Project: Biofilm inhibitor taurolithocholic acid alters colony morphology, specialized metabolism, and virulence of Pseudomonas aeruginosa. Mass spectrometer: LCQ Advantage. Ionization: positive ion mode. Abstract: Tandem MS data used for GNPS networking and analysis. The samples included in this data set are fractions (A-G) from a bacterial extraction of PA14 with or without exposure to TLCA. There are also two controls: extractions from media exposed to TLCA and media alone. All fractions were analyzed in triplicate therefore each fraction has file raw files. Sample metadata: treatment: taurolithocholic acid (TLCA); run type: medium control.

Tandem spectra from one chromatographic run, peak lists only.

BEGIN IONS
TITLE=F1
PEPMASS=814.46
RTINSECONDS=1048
786.10 100
765.95 78
764.76 76
773.19 67
463.96 67
742.32 50
770.90 46
560.70 42
576.90 36
576.21 29
635.24 27
808.56 26
711.17 20
574.97 15
END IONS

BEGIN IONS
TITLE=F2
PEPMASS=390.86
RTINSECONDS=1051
148.89 100
278.66 85
166.65 57
260.51 12
259.87 6
180.65 5
END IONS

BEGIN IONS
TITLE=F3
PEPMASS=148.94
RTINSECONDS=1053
116.66 100
134.52 98
148.71 66
129.62 15
132.77 9
101.76 8
END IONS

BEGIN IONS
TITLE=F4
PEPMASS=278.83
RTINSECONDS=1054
204.58 100
148.93 52
166.60 31
278.96 25
260.93 13
250.72 9
180.84 5
202.55 5
270.54 5
150.51 4
END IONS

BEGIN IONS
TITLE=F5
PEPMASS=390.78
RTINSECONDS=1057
148.92 100
278.66 62
166.69 47
260.40 16
112.47 5
END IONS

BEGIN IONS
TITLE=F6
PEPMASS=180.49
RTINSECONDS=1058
162.72 100
149.84 17
148.55 13
152.73 11
146.71 11
134.59 9
117.51 7
119.05 4
93.00 4
END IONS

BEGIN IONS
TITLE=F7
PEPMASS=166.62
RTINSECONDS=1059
152.54 100
166.58 61
148.64 44
119.97 33
134.59 33
104.90 17
138.80 11
151.50 10
131.08 9
149.84 8
120.89 7
133.40 5
164.44 5
98.70 5
END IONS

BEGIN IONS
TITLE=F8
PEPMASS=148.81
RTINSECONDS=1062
116.52 100
134.39 75
148.83 17
131.56 13
104.89 8
84.68 7
101.86 6
129.93 6
END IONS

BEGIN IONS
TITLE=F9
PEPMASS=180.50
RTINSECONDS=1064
162.65 100
148.62 26
84.78 9
180.78 7
178.79 6
163.79 5
122.34 5
152.54 4
END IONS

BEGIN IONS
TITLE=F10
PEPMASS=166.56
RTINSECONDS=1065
152.52 100
134.62 43
151.69 40
119.95 39
138.89 27
166.55 19
148.81 14
131.49 7
124.90 6
133.61 6
144.66 6
END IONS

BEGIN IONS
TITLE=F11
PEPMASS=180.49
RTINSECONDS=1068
162.72 100
119.74 19
95.64 18
148.73 15
166.73 14
123.56 12
160.96 7
152.91 7
150.69 5
134.80 5
180.85 5
106.22 4
145.42 4
165.56 4
122.57 4
END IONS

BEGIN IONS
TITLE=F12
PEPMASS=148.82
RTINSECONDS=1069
116.55 100
134.46 54
148.76 24
132.25 11
130.77 9
138.67 8
114.73 5
END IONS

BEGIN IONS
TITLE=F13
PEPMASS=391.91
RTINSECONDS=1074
148.90 100
278.64 87
166.69 45
260.47 26
END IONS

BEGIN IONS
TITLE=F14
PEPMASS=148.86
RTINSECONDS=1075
116.53 100
134.46 59
148.69 14
130.57 10
84.71 8
129.60 5
104.83 4
107.73 4
END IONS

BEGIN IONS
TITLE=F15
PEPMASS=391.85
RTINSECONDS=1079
148.90 100
278.64 90
166.70 61
260.08 18
260.77 7
180.66 6
END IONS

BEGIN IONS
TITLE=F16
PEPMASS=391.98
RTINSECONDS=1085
148.92 100
278.69 94
166.67 54
260.49 21
259.70 8
END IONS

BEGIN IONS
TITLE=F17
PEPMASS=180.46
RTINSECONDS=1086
162.85 100
122.72 28
147.89 17
93.02 16
152.71 16
105.78 12
148.58 10
104.84 8
161.69 8
END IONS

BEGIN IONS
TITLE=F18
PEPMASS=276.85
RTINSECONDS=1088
276.96 100
247.77 56
258.40 44
261.35 37
144.82 24
148.69 23
166.65 20
275.16 12
162.62 9
220.86 8
259.67 7
259.03 5
END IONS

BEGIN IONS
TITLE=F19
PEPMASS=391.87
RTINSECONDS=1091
148.92 100
278.69 86
166.68 53
260.38 23
112.62 7
163.04 4
END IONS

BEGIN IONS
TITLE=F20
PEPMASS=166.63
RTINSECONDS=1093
152.43 100
134.62 84
166.63 63
119.84 46
148.62 25
151.72 24
147.78 22
138.96 14
133.65 13
106.73 10
137.84 6
END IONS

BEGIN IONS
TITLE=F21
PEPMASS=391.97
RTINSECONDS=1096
148.90 100
278.70 69
166.70 47
260.29 24
277.86 7
279.74 5
END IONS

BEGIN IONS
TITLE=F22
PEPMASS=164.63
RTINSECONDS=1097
132.58 100
164.79 100
150.39 55
149.61 55
136.64 37
105.67 34
117.30 28
146.25 20
133.69 14
108.99 14
88.70 11
122.67 8
131.40 6
144.01 6
END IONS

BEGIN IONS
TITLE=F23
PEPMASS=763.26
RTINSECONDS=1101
648.31 100
533.86 83
524.25 52
650.44 43
301.38 39
613.16 38
679.99 37
763.11 33
429.04 31
568.37 30
391.89 30
719.08 30
546.54 24
615.12 23
703.79 23
401.08 22
678.87 22
602.30 20
739.62 19
756.12 18
746.26 17
654.78 13
727.52 11
725.99 8
END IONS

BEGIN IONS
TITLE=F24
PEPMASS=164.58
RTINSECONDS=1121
164.75 100
132.54 85
149.64 56
150.39 44
131.57 42
95.52 35
136.49 32
119.57 23
133.60 21
146.79 17
130.68 13
101.54 6
94.82 6
END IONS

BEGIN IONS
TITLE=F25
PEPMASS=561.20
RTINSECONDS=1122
461.14 100
561.16 90
462.20 35
448.04 25
348.00 5
446.85 5
478.19 5
544.00 5
END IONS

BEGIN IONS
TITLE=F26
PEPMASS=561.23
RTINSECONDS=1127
461.14 100
561.15 90
462.20 25
448.08 11
447.18 8
449.01 8
533.34 5
END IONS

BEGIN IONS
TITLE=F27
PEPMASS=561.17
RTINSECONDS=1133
461.14 100
561.16 63
462.13 28
447.99 14
492.97 7
478.16 7
532.99 7
348.05 5
446.83 5
END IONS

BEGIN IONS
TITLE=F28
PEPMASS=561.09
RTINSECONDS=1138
461.18 100
561.16 86
462.10 27
447.99 19
447.06 11
481.78 8
449.13 8
548.17 7
347.95 7
502.77 7
534.09 6
546.44 5
514.94 5
503.50 4
END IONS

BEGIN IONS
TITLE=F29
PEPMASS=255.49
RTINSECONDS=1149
238.50 100
236.77 76
245.77 66
138.61 55
237.61 43
196.66 31
177.02 31
240.36 22
194.85 21
226.95 20
222.72 20
209.03 15
218.58 14
170.68 14
214.68 13
END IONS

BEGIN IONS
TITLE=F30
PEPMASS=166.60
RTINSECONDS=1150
152.48 100
119.96 98
148.62 59
133.98 41
166.79 39
134.71 32
138.79 31
110.85 11
120.92 9
151.49 6
93.32 5
104.76 4
133.27 4
END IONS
